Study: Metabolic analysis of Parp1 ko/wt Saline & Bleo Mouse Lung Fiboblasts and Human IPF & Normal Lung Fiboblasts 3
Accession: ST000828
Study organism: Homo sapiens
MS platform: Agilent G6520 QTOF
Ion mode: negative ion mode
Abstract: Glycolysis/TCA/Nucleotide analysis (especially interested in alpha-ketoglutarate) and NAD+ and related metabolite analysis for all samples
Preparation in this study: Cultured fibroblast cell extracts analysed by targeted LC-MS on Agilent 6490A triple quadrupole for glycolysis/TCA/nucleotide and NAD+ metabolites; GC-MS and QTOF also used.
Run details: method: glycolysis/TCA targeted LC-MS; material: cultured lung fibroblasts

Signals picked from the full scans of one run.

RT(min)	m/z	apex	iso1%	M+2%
12.88	261.058	1.0e3	-	-
12.92	179.055	2.5e3	-	-
12.92	253.215	7.2e2	-	-
12.93	437.073	1.5e3	-	-
12.93	508.941	1.0e3	-	-
12.93	152.994	9.0e2	-	-
12.93	1042.035	8.9e2	-	-
12.93	340.986	8.9e2	-	-
12.93	446.979	8.1e2	-	-
12.97	444.899	8.0e2	-	-
12.98	755.984	8.3e2	-	-
13.00	135.031	1.4e3	-	-
13.02	286.061	7.2e2	-	-
13.03	307.067	8.9e2	-	-
13.03	257.045	7.1e2	-	-
13.05	1031.015	1.4e3	-	-
13.05	121.030	1.1e3	-	-
13.05	437.077	9.0e2	-	-
13.07	378.101	1.2e3	-	-
13.07	420.940	8.9e2	-	-
13.08	296.927	8.3e2	-	-
13.12	280.896	9.6e2	-	-
13.12	186.041	7.8e2	-	-
13.13	390.100	1.5e3	-	-
13.13	366.054	8.5e2	-	-
13.15	827.985	1.5e3	-	-
13.15	807.987	1.5e3	-	-
13.15	984.006	1.1e3	-	-
13.15	961.003	9.3e2	-	-
13.15	940.001	7.3e2	-	-
13.15	1177.240	7.2e2	-	-
13.17	263.013	1.7e3	-	-
13.17	143.106	1.3e3	-	-
13.17	444.977	1.1e3	-	-
13.17	581.958	9.5e2	-	-
13.20	285.097	7.4e2	-	-
13.22	347.021	2.1e3	-	-
13.22	253.218	8.7e2	-	-
13.22	192.023	8.4e2	-	-
13.22	193.052	7.4e2	-	-
13.23	84.993	7.4e2	-	-
13.23	256.850	7.3e2	-	-
13.23	101.021	7.2e2	-	-
13.25	174.014	2.7e3	-	-
13.25	1042.046	1.1e3	-	-
13.25	101.023	9.7e2	-	-
13.27	147.029	2.8e3	-	-
13.27	100.011	1.1e3	-	-
13.27	154.942	9.4e2	-	-
13.27	286.975	7.2e2	-	-
13.28	337.007	1.8e3	-	-
13.28	194.988	1.0e3	-	-
13.28	371.024	8.1e2	-	-
13.28	339.029	7.2e2	-	-
13.28	246.894	7.1e2	-	-
13.30	152.028	2.6e3	-	-
13.30	102.019	1.9e3	-	-
13.30	257.029	1.6e3	-	-
13.30	1080.007	8.9e2	-	-
13.32	232.983	2.6e3	-	-
13.32	255.010	2.4e3	-	-
13.32	197.005	1.2e3	-	-
13.33	156.969	1.4e3	-	-
13.33	361.010	1.3e3	-	-
13.33	71.014	1.2e3	-	-
13.33	349.037	1.0e3	-	-
13.33	73.029	1.0e3	-	-
13.33	151.137	7.6e2	-	-
13.33	373.037	7.4e2	-	-
13.35	233.025	1.9e3	-	-
13.35	234.981	1.3e3	-	-
13.35	258.983	8.9e2	-	-
13.38	83.013	1.5e3	-	-
13.38	113.992	9.9e2	-	-
13.38	276.944	9.5e2	-	-
13.38	112.011	8.2e2	-	-
13.40	286.971	8.7e2	-	-
13.42	256.236	2.0e3	-	-
13.45	280.975	1.0e3	-	-
13.47	273.036	1.7e3	-	-
13.47	755.977	7.7e2	-	-
13.48	200.890	7.2e2	-	-
13.50	262.932	7.7e2	-	-
13.52	222.936	1.8e3	-	-
13.52	382.050	1.4e3	-	-
13.52	406.095	1.1e3	-	-
13.52	171.101	1.1e3	-	-
13.52	204.970	1.0e3	-	-
13.53	227.200	1.1e3	-	-
13.53	755.987	8.1e2	-	-
13.53	285.098	7.9e2	-	-
13.53	320.974	7.5e2	-	-
13.55	246.980	3.0e3	-	-
13.55	280.892	8.2e2	-	-
13.57	171.137	1.0e3	-	-
13.57	200.887	9.5e2	-	-
13.57	173.103	7.8e2	-	-
13.58	198.968	1.0e3	-	-
13.60	256.849	8.3e2	-	-
13.62	747.496	9.8e2	54	-
